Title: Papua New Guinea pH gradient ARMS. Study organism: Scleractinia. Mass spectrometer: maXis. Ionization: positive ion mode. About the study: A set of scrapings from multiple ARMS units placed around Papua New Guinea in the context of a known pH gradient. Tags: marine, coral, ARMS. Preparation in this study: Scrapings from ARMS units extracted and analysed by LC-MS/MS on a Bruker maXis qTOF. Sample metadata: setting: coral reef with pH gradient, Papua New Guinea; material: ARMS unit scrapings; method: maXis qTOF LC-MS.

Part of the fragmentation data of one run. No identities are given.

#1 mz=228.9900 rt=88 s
strong (>30%): 148.0737 120.0563 119.0461
medium (5-30%): 116.9321 118.9702 184.9568 195.9500 226.9961 197.0128 213.9605 114.9734 107.0470 134.9413 174.8991 95.0899 212.9751 92.0370 186.9554 211.9663 106.0423 152.9476 145.9558

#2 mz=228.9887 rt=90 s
strong (>30%): 148.0750 121.0622 186.9537 213.9665 119.0464
medium (5-30%): 120.0511 228.9926 147.0650 184.9586 100.9609 93.0364 118.9678 92.0376 134.9390 133.0477 226.9920 164.9513 160.9703 196.9207 199.9118 101.9390 149.0762

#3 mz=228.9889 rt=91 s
strong (>30%): 148.0738 119.0461 228.9915 213.9683
medium (5-30%): 211.9651 226.9872 106.0394 184.9664 214.9650 216.9343 131.0557 121.0653 137.1137 162.9330 152.9499 170.9630 147.0650 149.0755 100.9328 97.9679 164.9460 180.9433

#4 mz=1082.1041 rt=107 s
strong (>30%): 144.0798 161.1062
medium (5-30%): 145.0835 161.0434 162.1107 143.0728 1042.0076 921.9944 752.3515 144.9045 145.0506 980.6378
weak (<5%): 923.0219 943.9504 747.7524

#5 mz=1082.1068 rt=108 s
strong (>30%): 161.1084 144.0804
medium (5-30%): 145.0838 157.0853 810.6125 117.0730 162.1059 129.0540 944.9780 156.1737 586.7352 712.0264 173.9974 944.0116 146.0952 977.1200

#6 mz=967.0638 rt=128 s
strong (>30%): 922.0159 923.0112
medium (5-30%): 922.9974 767.6259 858.3649 923.9600 135.0569 921.6566 812.7335 740.7969 844.2607 107.9670 917.7457 922.3576 924.0202 922.2488 926.0663 830.6461
weak (<5%): 928.0963 866.0083

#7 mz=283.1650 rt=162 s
strong (>30%): 209.1288 210.1381
medium (5-30%): 224.1466 253.1173 223.1492 283.1653 166.0822 181.1094 207.1086 194.1024 234.9241 195.1123 193.0966 180.1036 243.9249 178.0864 208.1180 250.9503 142.0844 244.9237 268.1341 131.8955

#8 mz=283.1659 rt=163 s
strong (>30%): 209.1251
medium (5-30%): 223.1448 224.1497 198.9113 253.1171 121.1004 162.0402 207.1086 194.1010 247.1088 279.1474 225.0554 251.9059 137.0812 165.0766 193.0966 235.1166 210.1396 236.8957 238.0919 114.9543 223.1070

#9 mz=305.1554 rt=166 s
strong (>30%): 305.1571
medium (5-30%): 244.9238 271.0507 107.9671 185.0409 274.1360 192.9501 109.0617 121.0983 196.0392 204.0441 279.8929 232.8698 172.1074 215.0598 185.0111 270.2125 234.9242 223.9521 240.9997 213.9667 272.8492

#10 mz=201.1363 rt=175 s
strong (>30%): 186.1142 171.0907 130.0648 158.9682
medium (5-30%): 107.0927 144.0826 116.9838 101.9533 119.9621 140.9575 157.0929 160.9704 131.0627 105.0691 122.9473 143.9957 174.9729 115.9593 145.0604 154.0596 96.9385 156.0819

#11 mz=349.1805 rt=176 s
strong (>30%): 172.9413 173.9792 158.0898 152.0383 186.9163 167.9889 158.0598 159.1124 177.0747 283.1117 318.9160 299.1964 310.1698 128.0613 251.1484 189.0528 295.1104 253.1583 306.9083 138.0499 134.9437 259.1047

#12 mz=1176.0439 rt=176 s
strong (>30%): 255.0474
medium (5-30%): 256.0499 257.0586 944.0044 209.0781 273.0486 251.1358 255.0141 200.0667 276.7023 812.8135 945.9643 274.0504 962.4024 865.8390 276.0307 860.2322 945.0054
weak (<5%): 1114.5229 475.3321 954.6452 930.8696

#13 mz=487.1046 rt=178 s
strong (>30%): 255.0461
medium (5-30%): 211.0555 256.0495 349.1801 370.1582 326.0604
weak (<5%): 349.2124 171.1116 241.9121 199.1811 309.0354 468.2216 227.0184 386.1133 206.9341 193.0498 217.1177 299.1484 111.0409 165.1355 246.1488 367.1395

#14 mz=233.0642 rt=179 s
strong (>30%): 111.0439 97.0300
medium (5-30%): 157.0482 115.0382 126.0269 171.1116 144.0723 164.9463 188.9654 112.0509 176.1438 226.8685 167.0772 115.0760 118.9270 200.9432 99.9875 160.1081 107.0078 108.0809 146.0930 171.0648

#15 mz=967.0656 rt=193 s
strong (>30%): 922.0165
medium (5-30%): 217.0490 758.3091 753.2047 694.8680 844.7243 922.9805 923.0259 756.3704 810.1437 691.0122 693.3370 542.3293 742.4833 924.0336 729.0794 929.9838 696.3324 918.3196

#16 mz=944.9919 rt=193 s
strong (>30%): 944.9968 197.0884 270.9754 705.3363 768.1285 850.8898
medium (5-30%): 901.1046 622.8072 385.2651 635.9128 712.7606 600.1166

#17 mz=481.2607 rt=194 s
strong (>30%): 481.2585
medium (5-30%): 155.0865 314.8032 279.0146 221.0904 157.1304 222.1243 233.0946 356.2466 421.2239 158.1749 287.1276 255.1064 158.9614 271.9000 236.9970 277.1031 304.0075 335.2192 219.1033 303.0644 388.0357

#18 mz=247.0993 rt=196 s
strong (>30%): 158.0838 157.0747 173.0276 200.1062
medium (5-30%): 130.0667 101.9499 159.0903 169.0611 110.0824 135.9999 186.9353 160.0954 205.0772 184.0847 183.0780 165.0561 199.9371 116.0622 198.0870 215.0587 136.0277 189.0473

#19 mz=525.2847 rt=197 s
strong (>30%): 525.2906
medium (5-30%): 325.8372 285.0975 431.0050 130.0712 163.1339 330.9186 273.0398 292.9843 330.4048 342.2258 213.1581 299.0310 117.0570 187.0550 129.1061 300.1575 120.9975 341.9460 318.1274 339.9800 260.1276

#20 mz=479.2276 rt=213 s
strong (>30%): 321.1204
medium (5-30%): 254.0089 174.0521 405.2321 277.1317 265.1319 322.1243 390.2148 275.1253 338.1471 320.0878 284.0970 345.1966 303.1508 310.8921 388.1922 236.8008 310.8079 189.0035 243.0181 292.1454 153.0953

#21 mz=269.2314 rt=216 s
strong (>30%): 126.1031
medium (5-30%): 143.1263 213.1319 252.0321 241.1200 106.9809 119.0853 152.9475 127.1049 206.0045 207.1085 132.9949 130.0666 205.0145 98.9830 210.1844 97.0620 104.9711 166.9921 191.9368 181.0398 269.2350

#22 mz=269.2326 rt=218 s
strong (>30%): 126.1027 269.2292
medium (5-30%): 180.9835 187.1012 136.0044 143.0753 101.1108 131.0922 133.0109 165.0739 136.9786 143.1255 129.0676 159.9971 210.1815 97.9915 127.1047 139.0383 242.8195 123.0794 154.0249 195.1067

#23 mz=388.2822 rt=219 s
strong (>30%): 388.2833 326.2828
medium (5-30%): 112.1127 125.1191 178.1567 165.1430 245.2076 192.1745 119.0875 150.1327 159.1085 370.2834 103.0996 164.1502 139.1346 205.0943 214.9196 280.0059 107.0488 176.1410 154.1658 191.0638

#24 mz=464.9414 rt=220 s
strong (>30%): 391.8782 393.8756 362.8985 464.9397 364.8990 349.8670 351.8670 418.9342
medium (5-30%): 207.9774 114.0670 235.9929 224.9624 420.9352 209.9728 392.8784 408.9077 410.9039 333.8765 401.9111 222.9749 335.8690 132.0741

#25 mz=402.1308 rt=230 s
strong (>30%): 174.0548
medium (5-30%): 107.0485 146.0569 268.0966 205.0091 255.0684 145.1085 188.9189 317.1771 393.0819 127.0275 131.0519 219.0681 170.0512 135.0686 173.9873 171.0908 176.0540 290.9205 352.1492 118.0345 203.1440

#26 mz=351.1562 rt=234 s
strong (>30%): 234.0975 351.1527 206.1005 349.1830
medium (5-30%): 235.1047 177.0747 260.0955 147.0639 194.1129 162.9154 220.9985 215.9245 220.0816 224.9449 179.0504 293.1649 138.0897 217.0824 123.0442 155.0840 185.0517 145.0676

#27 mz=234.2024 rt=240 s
strong (>30%): 225.1969 124.1134 159.1173 161.1320
medium (5-30%): 206.9769 164.1369 225.2206 103.0572 122.9492 234.1988 140.9155 123.1131 203.0219 210.9482 226.1943 136.1159 171.1089 186.1443 122.0924 125.1146 152.9451 207.9601

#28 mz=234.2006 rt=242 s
strong (>30%): 209.1942 223.1918
medium (5-30%): 194.1850 223.7616 208.2039 174.1657 138.1224 155.0196 142.9754 203.0191 152.9467 182.1725 202.1325 223.8062 225.1943 176.8973 177.0244 195.1793 170.9582 214.1938 96.0920 169.0197

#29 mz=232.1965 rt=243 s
strong (>30%): 209.1940
medium (5-30%): 223.1906 196.1675 194.1973 189.0499 130.9785 160.1358 197.1709 225.2005 107.0880 170.9580 208.2008 207.0515 220.0500 222.2233 124.9901 137.1163 197.1164 223.0329 230.0118 161.1296 106.0321

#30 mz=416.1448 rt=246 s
strong (>30%): 282.1117 251.0910 107.0495 267.0862 283.1145
medium (5-30%): 252.1000 266.0817 312.0792 210.1180 240.1119 367.1275 124.0506 194.0962 224.0771 365.2195 214.1558 98.9770 231.1417 238.0852 155.0839 299.9539 125.0567

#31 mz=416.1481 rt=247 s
strong (>30%): 282.1122 251.0922 267.0880
medium (5-30%): 283.1143 250.0861 252.0988 238.0831 292.9467 204.9489 240.1063 308.0876 374.0273 279.0243 250.2281 283.1438 229.1159 108.0559 254.1629 298.1059 343.0582 107.0481 233.1065

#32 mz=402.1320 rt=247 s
strong (>30%): 174.0560
medium (5-30%): 268.0919 175.0562 131.0499 146.0589 107.0477 223.0721 225.0873 240.0961 173.0763 301.9771 266.0833 268.1585 269.0910 139.0313 243.1049 237.1101 107.0653 238.9917 222.0084 207.0885 130.0666

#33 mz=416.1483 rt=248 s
strong (>30%): 282.1111 251.0928 283.1140
medium (5-30%): 267.0883 252.0969 107.0489 250.0843 260.9114 268.0957 159.0145 222.0916 133.0891 174.0579 284.1204 386.1443 149.0204 190.0501 223.9194 327.2183 226.9313 324.0436 374.8940

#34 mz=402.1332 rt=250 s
strong (>30%): 174.0518 225.0838 107.0475
medium (5-30%): 146.0609 272.1035 301.8840 175.0561 282.0646 387.1266 157.0805 240.1062 145.0988 233.1219 368.1199 342.8521 154.8858 189.0446 223.0833 216.9170 228.9956 379.0247 268.0951

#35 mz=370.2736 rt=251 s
strong (>30%): 370.2725 162.1262 134.0988
medium (5-30%): 163.1314 190.1566 193.8828 181.9890 186.1253 233.1370 368.2534 173.0276 180.9836 125.0902 205.0887 196.0698 207.1831 314.2030 137.0603 340.7327 197.0157 197.0715 274.0701

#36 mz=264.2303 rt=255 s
strong (>30%): 264.2319
medium (5-30%): 121.1015 143.0706 138.9875 219.9907 127.0184 160.1230 131.0717 121.0654 150.9971 178.1594 105.0690 123.0791 129.0608 173.1035 209.0434 199.9680 107.0859 246.2273 109.1157 175.0044 138.1224

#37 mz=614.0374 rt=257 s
strong (>30%): 614.0389
medium (5-30%): 158.0922 143.1165 130.1120 157.1328 611.3104 253.1286 430.1377 303.1611 535.2931 582.2993 352.1263 536.2697 262.1118 282.0276 201.1235 104.1003 314.1288 445.1714 339.2134 592.9512 276.2256

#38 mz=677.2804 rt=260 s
strong (>30%): 373.1376 374.1452
medium (5-30%): 283.1019 561.0218 498.8026 271.0902 246.1495 297.1175 267.0813 398.9870 598.1633 243.2077 578.8715 336.9597 202.0817 460.2119 441.1751 107.0489 375.1333 407.2703 621.7747 656.8495

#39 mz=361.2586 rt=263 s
strong (>30%): 302.2119 284.1979 304.2247 226.0955 287.2117 243.0926 183.0833
medium (5-30%): 97.0777 113.1054 133.0615 163.9254 248.1642 295.1855 338.1440 151.0705 160.9198 214.0044 187.1476 230.1564 326.2181 114.1021 327.2434

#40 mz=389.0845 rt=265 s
strong (>30%): 256.0957 223.9897 221.9903 121.0287 143.0721 162.0569 222.9957 121.0635 134.0575
medium (5-30%): 239.0696 162.0897 207.0613 150.0882 107.0501 183.0562 229.1127 231.0810 149.0567 229.0917 221.0811 224.0799 325.1942

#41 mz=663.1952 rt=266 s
strong (>30%): 663.1998
medium (5-30%): 536.7625 329.1070 298.8690 326.9191 337.2001 510.2495 539.0657 598.2399 661.4330 574.1920 300.7815 532.7907 565.1432 261.1522 377.9826 413.1180 445.8347 326.2430 374.0732 661.2725 588.2497

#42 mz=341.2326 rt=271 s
strong (>30%): 282.1851 240.1349 341.2300 241.1414 114.1045 324.2003 211.1124 296.2111 297.2156 183.1155 157.1014
medium (5-30%): 283.1845 326.2235 254.1868 331.2265 273.0332 281.1985 282.1347 230.1534 198.1318 228.0990 212.0786

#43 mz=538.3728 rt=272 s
strong (>30%): 538.3758
medium (5-30%): 235.0949 520.3622 170.0613 492.1703 247.1275 417.1326 205.0928
weak (<5%): 109.0387 324.8787 121.1026 141.0142 439.0869 519.2715 286.9385 253.1423 507.4979 165.0714 185.1301 395.4827 367.1147 217.1485

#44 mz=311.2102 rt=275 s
strong (>30%): 224.1062 194.0960
medium (5-30%): 225.1110 196.1112 195.0982 181.0886 212.1040 197.1190
weak (<5%): 218.9384 226.1029 189.0994 261.0820 170.1030 182.0965 112.0771 196.0727 174.1264 131.0924 167.0874 266.1583 223.1007 196.9208

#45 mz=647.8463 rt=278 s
strong (>30%): 308.9052 397.0073 395.0073 647.8472 399.0068 306.9065
medium (5-30%): 398.0071 310.9026 645.8469 381.9779 309.8987 253.8479 379.9848 396.0090 159.0796 422.9843 275.0592 400.0043 567.1608 101.0648 146.1629 488.0727

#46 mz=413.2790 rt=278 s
strong (>30%): 413.2801
medium (5-30%): 353.2564 248.1609 296.9936 251.1011 231.0903 278.1474 213.0854 298.2124 258.8996 342.2404 247.0555 109.0699 207.0140 235.1407 158.0847 371.2693 224.1009 269.1599 400.0565 133.1050 107.9670

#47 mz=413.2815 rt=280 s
strong (>30%): 413.2811
medium (5-30%): 279.1040 292.0888 203.0557 401.8057 105.0690 209.1354 205.9015 281.1859 222.1477 250.1651 201.1629 280.0957 198.1904 294.9973 170.0690 314.8662 337.2039 209.0491 308.9824 222.9404 329.0349

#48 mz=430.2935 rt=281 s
strong (>30%): 430.2950 266.0833 370.2742
medium (5-30%): 428.2959 211.0732 112.1107 267.0882 298.1060 427.2841 173.0930 238.0829 178.1577 326.2864 319.2292 199.1443 371.2751 331.2191 138.1312 256.8606 350.0902 209.1441 416.1211

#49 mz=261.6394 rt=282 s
strong (>30%): 213.1340 107.0838 185.1058 249.1025 204.0980 160.9956 213.1581 254.1979 113.9833 144.0429 119.0875 109.1032 241.0892 142.9801 231.1539 204.1435 123.9642 158.0172 201.0728 221.9136 253.1393

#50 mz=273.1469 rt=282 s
strong (>30%): 235.1237 244.1271 231.1473 107.0849 222.1367 253.1327 105.0732 204.1009 206.1123 226.1235
medium (5-30%): 170.0484 113.9867 121.1005 131.0854 150.0069 246.1180

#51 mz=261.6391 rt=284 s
strong (>30%): 243.0894 121.0982 231.1387 259.2199 138.0311 194.9538 233.0822 215.1209 144.0768 120.0863 137.0951 212.1161 181.0504 209.0347 230.0900 250.9811 197.0044 169.0972 224.0204
medium (5-30%): 253.1360

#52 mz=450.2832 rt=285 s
strong (>30%): 450.2840 330.2440 389.1772
medium (5-30%): 358.2449 330.0359 277.1596 160.0904 372.2516 375.2073 349.3498 272.9313 333.1708 198.0142 207.1357 373.2576 133.1005 134.1542 390.2604 107.0550 183.0995 398.1205 179.1090

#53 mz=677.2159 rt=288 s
strong (>30%): 677.2154
medium (5-30%): 234.1224 454.2194 569.0676
weak (<5%): 675.4006 547.0242 292.9908 397.1161 578.3198 654.2648 249.1494 526.1463 187.1012 355.8893 308.2517 428.0057 200.0552 342.1776 542.9404 325.1512 660.5206 548.2774

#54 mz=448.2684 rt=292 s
strong (>30%): 448.2671 446.3136
medium (5-30%): 388.2396 360.2659 445.2953 303.1926 239.1188 340.0096 446.2096 296.1200 263.0602 290.1198 342.2481 173.1272 295.0695 363.2032 136.1207 179.0692 253.0413 91.0527 140.1413 383.1429

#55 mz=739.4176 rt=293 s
strong (>30%): 585.3627 327.1721 586.3657 375.2272
medium (5-30%): 558.3749 557.3877 113.1076 739.4249 587.3795 582.2278 643.2358 373.1545 95.0881 185.0139 381.3062 133.0983 293.1208 413.3008 376.2206 469.2944 568.5084 100.1189

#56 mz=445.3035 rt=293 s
strong (>30%): 445.3083
medium (5-30%): 402.2626 385.2924 323.0987 403.2838 342.2479 365.0032 277.1448 270.0818 356.8893 181.0935 387.1682 413.2603 120.0832 163.0836 247.1402 289.1714 220.1622 403.2518 179.1011 294.0312 259.2042

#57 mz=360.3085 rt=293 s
strong (>30%): 296.2945
medium (5-30%): 297.2967 342.2979 278.2785 358.2589 95.0900 328.1730 303.2583 148.0575 158.9969 220.8533 109.0658 145.0700 303.2029 109.1032 219.0855 297.3353 165.1098 206.9282 298.3068 316.3020 315.3029

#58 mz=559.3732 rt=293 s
strong (>30%): 559.3773
medium (5-30%): 497.0258 184.0730 236.1459 197.0827 218.1654 507.9959 541.3663 542.3478 227.0002 294.1061 288.9074 162.0706 297.1413 142.9326 122.0748 458.1815 182.0803 316.9252 452.5121 471.1931 291.1511

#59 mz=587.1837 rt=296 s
strong (>30%): 587.1857
medium (5-30%): 299.1312 585.2832 268.0412 199.1190 326.0168 128.0702 292.1502 536.3481 120.0755 133.9698 190.0555 252.1364 253.1709 354.0822 490.0577 342.1447 387.2047 492.1791 127.0296 459.1360 274.1062

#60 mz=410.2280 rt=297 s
strong (>30%): 228.1589 182.1532
medium (5-30%): 192.0968 238.9524 152.1490 267.0907 132.0945 263.1794 179.0450 300.0471 249.0585 286.0492 313.0610 119.9577 266.1840 299.0585 279.9893 127.1090 185.0950 229.1583 241.2004 317.1377

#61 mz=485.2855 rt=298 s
strong (>30%): 485.2863
medium (5-30%): 302.2020 256.0606 164.9205 175.1466 297.9409 423.1453 304.9969 278.1374 125.0990 359.1482 107.0467 159.1173 119.0853 264.9644 368.4480 380.1837 191.9864 279.8327 115.0566 136.0602 252.0940

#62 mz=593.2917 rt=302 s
strong (>30%): 593.2936
medium (5-30%): 471.1888 309.1647 467.7563 313.9879 141.0355 203.1070 455.1848 591.2774 381.2635 519.2854 449.1232 455.2518 134.0966 245.1699 264.9647 235.0432 244.1675 253.1583 291.1613 139.0361 311.2011

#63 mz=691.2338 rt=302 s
strong (>30%): 691.2339
medium (5-30%): 342.2038 592.7335 418.1252 169.0766 528.4913 671.3061 363.2106 137.0999 351.2383 520.2473 296.8978 462.0706 586.1624 647.1937 200.9625 221.0755 460.2329 531.6942 624.2281 689.2823 436.1603
